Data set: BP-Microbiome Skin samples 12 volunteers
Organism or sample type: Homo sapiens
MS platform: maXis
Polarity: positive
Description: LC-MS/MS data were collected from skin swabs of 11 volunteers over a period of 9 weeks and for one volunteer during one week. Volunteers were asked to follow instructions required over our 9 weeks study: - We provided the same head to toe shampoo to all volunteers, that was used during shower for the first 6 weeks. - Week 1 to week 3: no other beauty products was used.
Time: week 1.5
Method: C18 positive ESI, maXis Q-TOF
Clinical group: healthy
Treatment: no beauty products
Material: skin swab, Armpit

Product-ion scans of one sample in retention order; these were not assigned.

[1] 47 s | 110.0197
<pre>
87.005, 100
96.008, 78
110.019, 73
97.024, 54
97.901, 44
91.045, 43
102.071, 13
</pre>

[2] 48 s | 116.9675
<pre>
98.956, 100
116.968, 96
</pre>

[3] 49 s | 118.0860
<pre>
118.085, 100
118.010, 33
117.902, 29
118.111, 27
117.967, 23
</pre>

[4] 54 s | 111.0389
<pre>
99.012, 100
97.028, 95
100.033, 91
90.065, 43
</pre>

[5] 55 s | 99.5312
<pre>
97.026, 100
91.505, 54
99.530, 49
</pre>

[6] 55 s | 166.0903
<pre>
120.086, 100
149.083, 87
115.142, 51
151.095, 45
97.073, 43
166.087, 40
102.971, 40
143.999, 22
</pre>

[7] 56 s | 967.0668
<pre>
922.001, 100
923.013, 87
433.955, 33
82.024, 24
247.922, 23
565.987, 23
315.069, 21
835.949, 21
927.158, 20
482.182, 20
679.972, 20
619.892, 19
790.002, 18
321.926, 18
</pre>

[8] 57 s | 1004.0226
<pre>
943.987, 100
944.976, 65
944.129, 45
827.967, 41
910.994, 41
484.910, 37
943.787, 33
762.959, 30
948.936, 28
898.801, 27
834.794, 25
500.740, 24
740.666, 24
691.791, 21
</pre>

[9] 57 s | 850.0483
<pre>
807.997, 100
675.989, 47
696.001, 46
850.045, 43
237.970, 32
808.071, 28
451.940, 27
808.995, 27
226.992, 26
299.923, 25
509.218, 25
810.986, 24
809.996, 24
676.974, 23
</pre>

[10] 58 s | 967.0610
<pre>
922.008, 100
790.002, 34
836.708, 34
322.933, 33
924.164, 33
287.947, 31
923.007, 29
453.963, 27
320.914, 27
848.022, 26
678.972, 24
922.189, 24
565.957, 24
230.923, 23
</pre>

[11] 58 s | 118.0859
<pre>
118.085, 100
99.042, 15
100.019, 15
</pre>

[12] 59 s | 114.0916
<pre>
114.091, 100
111.515, 46
</pre>

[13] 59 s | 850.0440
<pre>
807.999, 100
317.933, 46
245.938, 43
308.959, 42
223.882, 41
339.953, 40
691.414, 39
181.038, 38
753.325, 36
675.965, 35
400.805, 33
714.802, 33
543.952, 33
431.941, 32
</pre>

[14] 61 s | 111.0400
<pre>
87.005, 100
100.031, 74
99.022, 69
97.030, 62
87.023, 55
106.036, 11
</pre>

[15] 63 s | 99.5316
<pre>
88.020, 100
79.018, 78
</pre>

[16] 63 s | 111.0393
<pre>
87.001, 100
88.031, 100
108.012, 87
99.010, 83
87.062, 35
</pre>

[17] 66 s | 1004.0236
<pre>
943.991, 100
596.920, 37
808.983, 33
944.973, 27
884.093, 25
829.965, 22
934.138, 22
314.078, 21
876.643, 21
922.013, 21
945.019, 21
787.740, 20
238.108, 19
630.789, 19
</pre>

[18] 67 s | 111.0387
<pre>
99.011, 100
108.016, 94
96.006, 85
102.035, 78
88.018, 65
</pre>

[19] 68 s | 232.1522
<pre>
232.153, 100
217.107, 38
174.079, 35
209.993, 28
</pre>

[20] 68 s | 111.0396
<pre>
102.037, 100
96.010, 90
87.005, 88
97.030, 88
79.020, 73
78.000, 72
77.944, 16
</pre>

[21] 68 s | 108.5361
<pre>
98.513, 100
87.005, 37
96.006, 33
99.533, 33
97.512, 30
89.507, 23
94.026, 22
</pre>

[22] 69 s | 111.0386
<pre>
87.005, 100
88.024, 78
99.014, 77
93.069, 30
</pre>

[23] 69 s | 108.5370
<pre>
98.514, 100
97.514, 30
98.065, 11
97.557, 10
105.108, 4
</pre>

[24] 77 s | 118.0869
<pre>
118.087, 100
78.334, 12
</pre>

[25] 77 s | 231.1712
<pre>
220.008, 100
231.171, 89
215.027, 83
86.099, 75
177.951, 71
108.900, 8
</pre>

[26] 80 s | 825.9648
<pre>
825.974, 100
693.946, 79
823.015, 50
541.215, 49
452.815, 47
151.009, 46
317.221, 46
263.897, 39
429.906, 39
360.901, 36
521.153, 35
696.918, 35
320.918, 33
471.912, 33
</pre>

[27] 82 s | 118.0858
<pre>
118.086, 100
93.306, 4
</pre>

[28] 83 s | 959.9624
<pre>
959.961, 100
944.037, 48
235.828, 42
951.031, 31
957.990, 31
581.834, 31
459.149, 29
713.941, 25
938.322, 22
864.145, 22
958.420, 16
795.682, 14
951.515, 13
618.205, 4
</pre>

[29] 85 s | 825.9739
<pre>
825.964, 100
283.924, 66
201.923, 61
440.811, 56
286.805, 52
245.891, 51
650.046, 48
335.926, 43
559.943, 40
579.942, 39
469.899, 36
564.922, 35
582.765, 34
461.965, 33
</pre>

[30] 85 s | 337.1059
<pre>
337.109, 100
259.082, 42
228.035, 42
151.093, 40
158.901, 37
317.002, 27
320.907, 27
264.961, 24
</pre>

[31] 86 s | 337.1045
<pre>
337.101, 100
98.102, 56
179.048, 44
84.043, 41
246.924, 34
310.950, 29
223.926, 28
279.942, 23
</pre>

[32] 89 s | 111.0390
<pre>
99.010, 100
87.001, 53
74.976, 52
88.024, 41
</pre>

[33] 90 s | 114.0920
<pre>
114.092, 100
</pre>

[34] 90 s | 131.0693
<pre>
113.964, 100
100.031, 44
111.038, 44
90.924, 32
115.085, 32
113.057, 27
131.068, 27
110.094, 23
</pre>

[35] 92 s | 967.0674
<pre>
922.007, 100
922.085, 19
924.007, 18
789.617, 17
490.935, 15
844.871, 15
250.904, 14
267.998, 14
420.964, 13
454.997, 13
467.184, 13
614.608, 12
620.947, 12
789.987, 12
</pre>

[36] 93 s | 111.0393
<pre>
99.012, 100
97.030, 33
88.023, 32
96.016, 30
74.975, 22
</pre>

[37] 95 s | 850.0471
<pre>
808.003, 100
344.930, 42
543.957, 42
379.458, 37
569.533, 35
245.926, 33
498.039, 30
460.979, 28
677.409, 28
258.960, 27
341.108, 27
809.000, 27
256.964, 26
248.921, 25
</pre>

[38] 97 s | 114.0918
<pre>
114.094, 100
95.588, 26
75.805, 7
</pre>

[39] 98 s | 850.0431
<pre>
808.002, 100
809.013, 63
850.053, 45
567.135, 37
140.073, 35
543.961, 34
277.963, 31
662.917, 30
319.936, 29
354.899, 29
841.487, 28
696.966, 27
449.957, 26
227.097, 25
</pre>

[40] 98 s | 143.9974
<pre>
84.961, 100
125.096, 44
107.084, 39
127.039, 15
</pre>

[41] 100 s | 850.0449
<pre>
807.994, 100
543.952, 35
552.017, 34
579.080, 33
474.755, 31
808.997, 31
383.952, 30
520.028, 28
850.037, 28
584.969, 27
810.001, 27
460.974, 27
761.065, 27
635.962, 26
</pre>

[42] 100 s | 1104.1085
<pre>
183.099, 100
183.124, 32
804.235, 27
165.086, 25
1058.327, 22
893.635, 19
921.995, 18
783.049, 16
187.060, 16
822.719, 16
1039.956, 16
660.003, 15
939.894, 15
825.886, 14
</pre>

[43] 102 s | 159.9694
<pre>
159.967, 100
141.957, 92
131.980, 58
95.091, 41
148.984, 41
109.880, 37
143.989, 20
</pre>

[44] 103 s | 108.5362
<pre>
87.007, 100
96.008, 91
90.950, 84
</pre>

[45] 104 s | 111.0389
<pre>
99.012, 100
105.015, 60
102.033, 39
88.024, 35
107.917, 18
</pre>

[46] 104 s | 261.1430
<pre>
141.931, 100
130.053, 88
245.075, 82
198.110, 76
166.128, 73
214.989, 70
167.080, 68
219.990, 38
148.999, 30
</pre>

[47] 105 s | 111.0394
<pre>
87.007, 100
99.014, 84
88.024, 83
96.012, 70
102.029, 66
102.903, 43
79.016, 13
</pre>

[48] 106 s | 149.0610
<pre>
149.057, 100
133.046, 53
</pre>

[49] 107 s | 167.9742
<pre>
167.978, 100
127.050, 45
140.980, 43
149.966, 39
84.963, 35
144.016, 33
151.107, 24
</pre>

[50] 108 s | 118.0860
<pre>
118.085, 100
109.848, 4
</pre>

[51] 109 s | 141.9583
<pre>
88.026, 100
111.039, 93
97.028, 69
97.100, 49
127.861, 23
</pre>

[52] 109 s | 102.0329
<pre>
88.022, 100
79.014, 80
97.026, 68
</pre>

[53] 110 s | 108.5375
<pre>
98.513, 100
97.514, 24
88.469, 8
98.013, 8
87.192, 4
</pre>

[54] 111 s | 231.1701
<pre>
231.171, 100
104.941, 41
132.101, 37
130.087, 35
136.083, 33
167.072, 28
215.135, 25
223.041, 13
</pre>

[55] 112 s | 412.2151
<pre>
394.212, 100
311.118, 54
316.910, 46
156.078, 44
249.125, 38
220.073, 36
115.108, 35
267.110, 33
162.023, 32
239.127, 30
409.962, 25
397.393, 14
397.738, 9
</pre>

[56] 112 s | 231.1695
<pre>
231.172, 100
185.168, 18
132.102, 17
213.148, 14
97.067, 13
188.119, 13
168.950, 13
195.061, 10
212.942, 10
201.920, 9
190.951, 8
134.147, 8
147.996, 8
213.052, 8
</pre>

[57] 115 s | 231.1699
<pre>
231.170, 100
198.189, 16
132.103, 14
213.154, 14
190.125, 12
207.134, 11
203.170, 11
116.068, 10
213.191, 9
</pre>

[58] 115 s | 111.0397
<pre>
99.012, 100
88.024, 85
96.013, 69
79.018, 68
102.035, 38
83.106, 5
</pre>

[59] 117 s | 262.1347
<pre>
174.111, 100
152.953, 97
208.102, 64
258.963, 40
200.912, 38
202.072, 26
</pre>

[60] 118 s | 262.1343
<pre>
262.132, 100
258.944, 88
227.037, 65
220.888, 55
</pre>

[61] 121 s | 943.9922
<pre>
943.990, 100
787.328, 9
507.094, 7
941.090, 6
750.692, 6
510.776, 6
577.030, 6
729.455, 6
658.752, 6
782.621, 5
473.963, 5
749.141, 5
940.968, 5
652.908, 5
</pre>

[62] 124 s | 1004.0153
<pre>
215.033, 100
943.989, 69
86.093, 63
851.134, 55
879.206, 48
415.070, 44
563.184, 44
652.151, 44
945.008, 44
558.007, 43
783.233, 43
404.195, 39
532.918, 39
614.716, 39
</pre>

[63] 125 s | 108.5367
<pre>
98.513, 100
96.007, 61
97.512, 42
87.558, 17
101.088, 8
</pre>

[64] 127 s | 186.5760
<pre>
175.068, 100
166.065, 52
174.049, 35
89.965, 31
160.025, 29
85.960, 28
158.060, 25
123.082, 25
147.974, 24
178.073, 24
158.132, 24
172.995, 23
163.042, 22
160.050, 22
</pre>

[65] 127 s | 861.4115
<pre>
587.256, 100
313.113, 39
269.078, 33
501.181, 26
415.106, 23
201.054, 21
268.096, 20
588.258, 19
409.066, 19
450.194, 19
297.148, 17
202.061, 17
450.687, 16
286.101, 16
</pre>

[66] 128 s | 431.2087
<pre>
257.146, 100
219.065, 40
147.079, 35
329.127, 34
201.055, 33
129.065, 27
269.110, 27
275.159, 27
130.051, 24
240.146, 24
183.049, 23
157.074, 22
221.041, 22
310.112, 22
</pre>

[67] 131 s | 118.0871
<pre>
118.086, 100
109.948, 13
</pre>

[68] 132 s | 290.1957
<pre>
290.196, 100
139.039, 14
276.092, 14
147.039, 14
140.071, 14
201.076, 13
244.914, 13
85.029, 13
207.062, 12
133.099, 10
100.075, 10
204.125, 10
207.157, 10
274.092, 10
</pre>

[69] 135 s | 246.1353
<pre>
132.031, 100
155.070, 55
209.121, 53
121.103, 42
246.131, 38
206.922, 37
102.057, 31
227.936, 31
132.078, 13
135.849, 11
</pre>

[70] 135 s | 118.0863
<pre>
118.086, 100
116.971, 34
118.118, 26
117.087, 25
118.034, 19
</pre>

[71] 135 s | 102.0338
<pre>
97.029, 100
79.018, 47
88.028, 38
91.024, 10
</pre>

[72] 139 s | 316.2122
<pre>
102.091, 100
316.212, 99
123.120, 40
84.049, 36
184.000, 36
127.077, 35
103.094, 34
227.172, 33
113.068, 31
133.051, 31
182.053, 30
218.043, 27
187.109, 26
314.303, 26
</pre>

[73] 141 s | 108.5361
<pre>
98.512, 100
87.002, 47
91.670, 37
89.004, 32
98.623, 8
98.544, 7
</pre>

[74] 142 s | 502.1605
<pre>
502.156, 100
169.046, 45
317.161, 37
410.156, 37
186.088, 37
409.222, 37
283.154, 35
453.095, 35
393.141, 34
499.286, 30
289.089, 29
444.860, 29
181.035, 27
190.032, 26
</pre>

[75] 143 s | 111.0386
<pre>
96.008, 100
79.018, 59
88.024, 52
99.012, 51
108.016, 40
87.005, 39
81.937, 33
94.950, 32
100.027, 23
</pre>

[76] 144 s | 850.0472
<pre>
808.003, 100
809.018, 75
850.048, 63
696.494, 59
771.803, 53
808.046, 52
675.978, 48
515.974, 46
334.942, 44
762.997, 39
359.951, 38
299.930, 37
222.984, 35
340.980, 34
</pre>

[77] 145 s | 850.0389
<pre>
808.003, 100
848.121, 42
515.166, 34
304.933, 30
359.944, 30
784.480, 28
225.933, 26
639.220, 26
339.934, 26
372.029, 25
847.658, 25
299.992, 24
269.066, 24
650.147, 24
</pre>

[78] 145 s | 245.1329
<pre>
229.145, 100
220.985, 87
111.081, 83
153.093, 83
129.048, 77
211.130, 73
185.115, 63
86.095, 51
127.073, 49
208.989, 44
211.832, 28
</pre>

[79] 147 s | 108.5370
<pre>
98.512, 100
97.514, 37
81.935, 13
97.976, 6
</pre>

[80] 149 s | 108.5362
<pre>
98.514, 100
</pre>

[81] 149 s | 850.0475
<pre>
808.007, 100
809.003, 74
96.997, 68
850.052, 59
321.046, 51
328.970, 51
805.346, 49
248.921, 44
808.136, 43
469.968, 41
339.945, 39
693.994, 39
204.069, 38
245.938, 36
</pre>

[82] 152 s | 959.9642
<pre>
959.974, 100
957.989, 70
345.181, 60
742.018, 58
893.831, 58
630.524, 54
368.807, 52
527.165, 52
747.449, 46
173.079, 45
453.903, 44
500.570, 41
693.669, 40
330.106, 39
</pre>

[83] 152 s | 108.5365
<pre>
87.005, 100
98.514, 88
96.008, 35
</pre>

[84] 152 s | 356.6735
<pre>
120.080, 100
356.678, 61
276.126, 38
181.091, 32
340.145, 30
85.050, 28
243.112, 26
355.071, 26
170.084, 24
255.113, 24
158.092, 23
110.075, 22
306.678, 22
191.048, 21
</pre>

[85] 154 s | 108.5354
<pre>
96.006, 100
86.901, 94
87.005, 92
105.989, 35
</pre>

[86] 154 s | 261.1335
<pre>
261.135, 100
95.052, 52
182.128, 52
226.103, 47
243.162, 47
101.062, 46
243.084, 39
245.134, 35
183.092, 34
222.044, 31
243.118, 25
180.850, 5
</pre>

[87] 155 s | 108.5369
<pre>
98.511, 100
96.010, 93
87.001, 36
</pre>

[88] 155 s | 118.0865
<pre>
118.086, 100
118.060, 46
</pre>

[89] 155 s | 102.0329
<pre>
97.033, 100
94.341, 79
90.524, 67
99.530, 63
</pre>

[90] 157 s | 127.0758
<pre>
127.077, 100
85.066, 86
109.066, 39
92.980, 24
80.995, 21
86.069, 21
81.069, 15
84.983, 5
</pre>

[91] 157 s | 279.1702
<pre>
149.023, 100
86.093, 78
133.106, 72
203.082, 63
125.057, 58
225.148, 57
240.140, 52
243.159, 44
189.132, 43
218.160, 43
233.134, 39
261.063, 35
221.065, 30
207.051, 17
</pre>
